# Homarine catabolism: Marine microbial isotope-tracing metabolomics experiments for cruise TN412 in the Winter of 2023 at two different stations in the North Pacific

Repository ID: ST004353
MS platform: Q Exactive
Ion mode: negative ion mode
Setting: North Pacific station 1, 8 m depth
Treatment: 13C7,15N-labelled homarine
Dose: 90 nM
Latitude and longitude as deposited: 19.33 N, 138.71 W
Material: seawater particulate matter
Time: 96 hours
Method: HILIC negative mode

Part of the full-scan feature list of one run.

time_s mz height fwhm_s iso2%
581 61.115 2.8e5 11 -
586 140.918 3.9e6 21 106
586 182.825 2.1e6 28 -
586 178.844 7.3e5 28 -
587 61.987 1.2e6 7 -
587 184.822 1.0e6 26 -
587 180.842 8.7e5 28 -
587 254.882 3.9e5 34 -
587 252.884 3.7e5 31 -
587 218.896 2.5e5 30 -
589 180.827 9.6e5 28 -
590 61.002 3.5e5 5 -
603 61.987 1.5e6 16 -
615 106.040 1.7e6 5 -
615 61.001 3.8e5 34 -
615 109.040 3.8e5 5 -
616 83.024 3.5e5 5 -
618 61.987 1.1e6 15 -
620 134.894 1.0e6 36 -
621 244.083 1.0e6 9 -
621 98.966 3.2e5 6 -
623 107.035 3.8e5 5 -
623 132.056 3.2e5 5 -
624 94.924 8.3e5 7 -
624 83.024 2.7e5 5 -
625 155.001 1.9e6 12 -
625 208.934 3.8e5 17 -
625 136.877 3.2e5 21 -
625 136.891 3.1e5 39 -
626 138.875 3.5e5 19 -
629 94.924 1.1e6 13 -
629 246.057 4.8e5 33 -
629 92.927 1.6e6 24 -
633 106.040 1.6e6 9 -
633 83.024 3.3e5 12 -
643 61.987 1.0e6 8 -
651 106.040 8.6e5 4 -
658 94.924 3.9e5 6 -
659 106.040 2.8e5 5 -
666 135.029 2.9e5 7 -
666 106.040 2.6e5 5 -
668 245.043 3.7e5 10 3
671 167.078 5.4e5 8 -
675 142.972 3.2e5 16 -
675 195.976 3.0e5 11 -
675 87.972 2.9e5 5 -
675 74.939 2.6e5 17 -
675 61.987 7.1e6 24 -
675 140.975 3.5e5 14 -
676 70.945 1.3e6 17 -
676 72.942 1.1e6 18 -
676 184.007 3.1e5 33 -
680 96.969 5.2e6 39 -
680 98.966 2.1e6 40 -
680 88.003 3.5e5 23 -
682 144.869 4.3e5 4 -
682 146.866 4.2e5 4 -
682 130.888 4.1e5 5 -
683 92.927 1.7e6 5 -
683 94.924 1.3e6 5 -
683 128.891 3.5e5 5 -
684 134.894 8.5e5 7 -
684 208.934 5.3e5 5 -
684 136.891 3.0e5 7 -
685 115.003 4.8e5 8 -
687 129.018 4.7e5 9 -
695 166.054 6.4e5 79 -
700 106.040 3.0e5 5 -
701 115.003 1.1e6 10 -
701 208.934 5.6e5 12 -
702 76.969 1.2e6 17 -
702 71.013 3.3e5 11 -
703 94.980 9.3e6 18 -
703 172.957 4.5e6 12 -
703 154.947 1.9e6 12 -
703 232.925 6.3e5 12 -
703 95.979 4.8e5 18 -
703 194.940 3.9e5 13 -
703 96.976 3.4e5 17 -
703 174.954 3.0e5 13 -
703 194.906 2.9e5 18 -
704 116.928 5.1e5 44 -
704 173.957 4.8e5 13 -
705 124.006 1.5e6 11 5
707 61.996 4.3e5 93 -
708 128.032 1.4e6 12 -
710 87.044 2.6e5 159 -
712 93.034 2.6e5 45 -
723 145.061 4.4e5 12 -
723 267.073 3.1e5 11 -
725 121.029 3.0e5 9 -
736 121.029 7.4e5 16 -
737 165.019 1.7e6 15 -
746 61.001 3.0e5 6 -
754 116.928 5.3e5 36 -
757 106.040 3.6e5 6 -
759 61.001 2.5e5 4 -
765 315.082 2.5e5 8 -
765 146.045 5.8e6 10 3
765 147.042 1.2e6 10 7
765 102.055 8.6e5 10 -
765 128.034 7.8e5 10 5
765 168.027 5.7e5 15 -
765 151.062 3.9e5 10 -
766 152.059 9.0e5 10 -
772 317.055 8.3e5 10 6
774 172.957 2.7e5 47 -
775 106.040 3.5e5 5 -
781 132.029 1.2e6 11 -
781 154.011 2.8e5 10 -
781 133.026 2.6e5 9 -
795 116.928 6.6e5 30 -
798 103.998 2.7e5 53 -
805 61.987 1.7e6 19 -
806 117.018 4.4e5 9 -
806 147.029 3.6e5 14 -
811 61.987 1.7e6 14 -
818 89.023 3.0e5 8 -
819 133.013 3.2e6 9 -
819 61.001 4.4e5 45 -
820 154.995 2.6e5 10 -
821 61.996 4.3e5 87 -
824 61.987 1.6e6 13 -
827 103.998 3.6e5 60 -
832 116.928 8.0e5 38 -
836 61.987 1.5e6 6 -
836 175.024 5.5e5 9 -
840 179.056 6.3e5 11 -
842 61.987 1.4e6 7 -
843 165.019 5.9e5 10 -
846 133.013 1.3e6 11 4
852 116.928 8.2e5 66 -
854 61.987 1.4e6 16 -
866 61.987 1.2e6 7 -
872 61.987 1.2e6 4 -
876 61.987 1.1e6 9 -
876 106.040 2.8e5 11 -
885 61.987 1.2e6 8 -
885 106.040 4.8e5 14 -
886 156.942 2.5e5 124 -
887 90.970 5.0e5 129 -
892 135.944 2.6e5 132 -
893 103.998 6.8e5 18 -
895 61.987 1.2e6 8 -
895 103.998 7.5e5 11 -
899 118.941 5.9e5 12 -
901 97.958 5.8e5 3 -
901 115.075 2.9e5 222 -
902 62.996 5.7e6 230 -
903 61.002 4.0e5 9 -
904 61.995 7.9e6 711 -
905 96.712 9.5e5 6 -
905 61.001 7.4e5 34 -
905 157.015 5.6e5 10 -
905 61.115 3.3e5 6 -
906 198.919 5.7e5 9 -
907 96.959 1.1e9 18 4
907 194.927 1.5e8 18 9
907 176.916 1.5e6 16 -
907 226.894 3.6e5 9 -
907 174.937 3.3e5 9 -
908 97.958 8.1e6 18 -
908 195.927 2.4e6 18 -
908 292.895 1.3e6 11 -
908 81.952 5.1e5 15 -
908 213.073 4.5e5 8 -
908 100.959 4.4e5 18 -
908 123.982 2.9e5 8 -
909 96.909 1.1e6 6 -
909 97.010 5.5e5 6 -
909 123.937 2.9e5 6 -
910 79.956 4.8e6 17 -
911 95.951 4.1e5 17 -
912 96.942 1.9e6 6 -
912 96.712 1.1e6 8 -
912 97.207 1.0e6 13 -
912 93.034 4.4e5 20 -
912 61.115 4.1e5 13 -
912 96.888 4.0e5 12 -
913 115.075 3.0e5 242 -
915 135.944 2.6e5 52 -
917 97.963 1.2e6 11 -
917 215.074 3.1e5 10 -
917 330.842 2.7e5 9 -
918 61.987 1.6e6 20 -
918 61.001 7.0e5 18 -
918 255.233 3.0e5 38 -
923 61.996 8.5e5 50 -
923 249.977 3.0e5 20 -
923 91.021 2.9e5 158 -
923 106.040 4.4e5 8 -
928 62.996 5.5e6 535 -
929 61.987 1.3e6 12 -
931 196.885 3.3e5 40 -
935 216.909 1.2e6 60 -
936 314.877 2.5e5 17 -
939 88.987 4.3e6 14 1
945 61.987 1.1e6 8 -
945 116.928 7.8e5 18 -
948 116.928 8.9e5 4 -
